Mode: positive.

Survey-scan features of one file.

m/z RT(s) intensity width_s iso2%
926.551 434 1.2e4 3 -
988.563 434 6.6e3 3 -
253.144 434 4.5e4 5 -
282.143 434 1.0e4 5 -
523.248 434 7.2e3 6 -
508.604 435 2.9e4 2 -
484.249 435 1.6e4 4 -
510.622 435 5.9e4 3 -
507.330 435 1.0e4 3 -
273.667 435 8.3e3 3 -
530.357 436 5.9e4 3 -
274.673 436 1.9e4 4 -
473.298 436 1.0e4 3 -
482.420 436 3.6e4 3 -
572.367 436 1.9e4 3 -
496.340 436 1.1e4 4 -
485.110 436 7.5e3 3 29
546.346 437 1.1e4 4 -
538.386 437 1.3e4 4 -
548.296 437 8.6e4 13 -
341.305 437 4.4e4 13 -
867.536 437 1.8e4 3 10
526.549 437 1.1e4 5 -
104.106 437 1.1e4 6 -
798.537 437 9.8e3 17 -
354.295 437 7.7e3 15 -
560.369 437 7.5e3 3 -
867.541 438 1.6e4 12 -
509.306 438 1.1e4 6 -
582.231 438 6.8e3 11 48
125.986 439 2.5e4 12 -
751.411 439 9.6e3 3 -
265.650 439 8.4e3 3 -
514.326 439 3.1e4 3 -
492.572 439 1.2e4 3 -
340.393 439 2.7e4 3 -
337.273 440 2.0e4 3 -
439.234 440 9.0e3 3 -
263.237 440 2.1e4 3 -
377.265 440 1.8e4 3 -
355.284 440 1.2e4 3 -
245.224 440 1.1e4 3 -
261.219 440 3.4e4 3 -
536.405 440 2.5e4 3 -
558.389 440 6.9e3 3 -
570.275 440 6.8e3 14 -
317.178 441 5.1e4 3 -
335.150 441 4.3e4 3 36
243.210 441 2.0e4 3 -
323.193 441 9.4e3 3 -
301.201 441 8.6e3 3 -
326.304 442 7.8e3 4 -
371.265 442 1.4e4 23 -
399.768 443 1.2e4 18 -
735.415 444 4.1e4 2 8
361.234 444 1.0e4 12 -
518.320 444 8.1e3 2 -
184.985 444 6.7e3 11 -
496.340 445 4.3e4 3 -
494.354 445 1.6e4 4 -
493.342 446 4.7e4 3 -
514.325 446 2.8e4 4 -
494.358 446 1.8e4 4 -
538.386 446 5.8e4 3 -
560.370 446 2.3e4 3 -
536.406 447 1.4e4 4 -
768.576 447 9.7e3 3 -
385.167 448 8.9e4 3 35
780.550 448 7.8e4 4 -
778.532 448 4.2e4 3 -
752.519 448 3.7e4 4 27
329.577 448 3.0e4 2 -
805.551 448 1.2e4 6 -
269.227 448 7.7e3 3 -
215.179 448 7.5e3 2 -
435.180 448 7.4e3 5 -
518.359 448 4.8e4 3 7
351.217 448 3.2e4 3 14
383.165 448 1.1e4 3 -
782.846 448 1.1e4 3 -
768.568 448 9.4e3 5 -
717.411 448 7.4e3 3 -
293.224 448 2.2e4 3 -
259.170 448 7.6e3 3 -
199.188 448 7.6e3 31 -
480.346 449 4.8e4 4 -
305.247 449 1.6e4 3 -
502.326 449 7.7e3 5 -
562.423 449 1.5e4 4 -
444.331 450 1.4e4 21 -
491.273 450 1.8e4 3 -
343.287 451 2.0e4 16 -
214.090 451 3.6e4 54 -
256.263 451 2.7e4 4 -
237.222 452 4.9e4 2 -
219.210 452 1.5e4 3 -
385.346 452 1.4e4 3 -
311.151 452 1.2e4 2 37
352.177 452 1.2e4 3 41
742.775 453 1.1e4 1 -
735.671 453 1.5e4 3 -
455.181 454 3.8e4 3 -
714.737 454 3.7e4 2 -
368.199 454 3.6e4 2 -
473.412 454 2.9e4 2 -
159.076 454 2.2e4 2 -
377.185 454 2.2e4 3 -
325.138 454 1.2e4 3 -
804.397 454 1.0e4 3 -
753.358 454 1.0e4 2 -
378.183 454 9.5e3 3 -
360.210 454 9.5e3 2 -
529.255 454 9.4e3 3 -
720.042 454 8.8e4 3 -
484.436 454 9.7e3 3 -
721.558 454 7.8e3 2 -
741.403 455 8.2e4 2 -
703.844 455 1.2e4 4 -
510.450 455 1.1e4 4 -
327.215 455 2.8e4 2 -
118.065 455 2.4e4 19 -
731.538 455 2.0e4 32 -
687.385 455 1.3e4 4 47
128.062 455 1.1e4 3 -
249.185 455 9.8e3 3 -
185.130 455 8.2e3 2 -
209.154 455 7.6e3 3 -
796.578 455 7.6e3 3 -
177.165 455 7.3e3 3 -
717.681 455 6.7e3 2 -
305.566 455 8.5e4 3 -
288.239 455 7.8e4 3 -
221.154 455 7.6e4 3 -
235.169 455 4.1e4 3 -
828.547 455 2.7e4 3 -
259.170 455 2.3e4 2 -
207.136 455 2.1e4 2 -
733.379 455 2.0e4 2 -
359.165 455 1.9e4 4 -
766.562 455 1.8e4 3 -
700.487 455 1.4e4 3 -
627.532 455 1.3e4 11 -
605.547 455 1.3e4 5 -
217.158 455 1.3e4 3 -
245.227 455 1.3e4 2 -
603.533 455 1.3e4 15 -
728.578 455 1.2e4 2 -
115.053 455 1.2e4 3 -
203.180 455 1.1e4 3 -
223.170 455 1.1e4 3 -
131.086 455 1.0e4 3 -
678.504 455 9.1e3 25 -
249.188 455 9.1e3 3 -
171.117 455 8.7e3 3 -
721.577 455 8.6e3 3 -
135.116 455 7.8e3 3 -
411.181 455 7.4e3 5 -
633.520 455 6.9e3 3 -
346.272 455 6.8e3 3 -
752.520 456 1.0e5 3 26
349.211 456 9.9e4 4 2
782.845 456 4.7e4 3 -
270.279 456 3.8e4 2 -
768.570 456 3.0e4 3 -
734.566 456 2.4e4 10 -
850.552 456 2.3e4 4 -
669.415 456 1.5e4 5 13
833.579 456 1.4e4 3 -
666.482 456 1.1e4 2 -
725.830 456 7.6e3 2 -
517.291 456 7.0e3 3 -
792.563 456 7.0e3 3 -
730.537 456 6.4e4 32 -
850.546 456 2.5e4 4 -
746.592 456 1.6e4 38 -
706.588 456 1.4e4 36 -
813.680 456 9.0e3 6 25
502.326 456 3.8e4 3 -
282.281 457 3.1e4 3 -
425.286 457 1.3e4 3 -
313.272 457 3.8e4 3 -
544.372 458 7.2e3 4 -
387.181 459 2.1e4 3 33
369.209 459 1.5e4 2 -
375.228 460 2.1e4 3 -
506.361 460 7.4e3 5 -
259.242 461 8.5e3 3 -
574.383 461 7.4e3 3 -
828.548 461 5.4e4 3 -
281.247 461 4.8e4 3 -
583.322 461 2.8e4 12 6
760.863 461 2.5e4 38 -
666.479 461 2.3e4 3 -
742.540 461 1.9e4 3 -
565.312 461 1.7e4 13 -
793.548 461 1.5e4 3 -
175.148 461 1.5e4 3 -
546.484 461 1.4e4 3 -
796.579 461 1.4e4 3 -
161.132 461 1.2e4 3 -
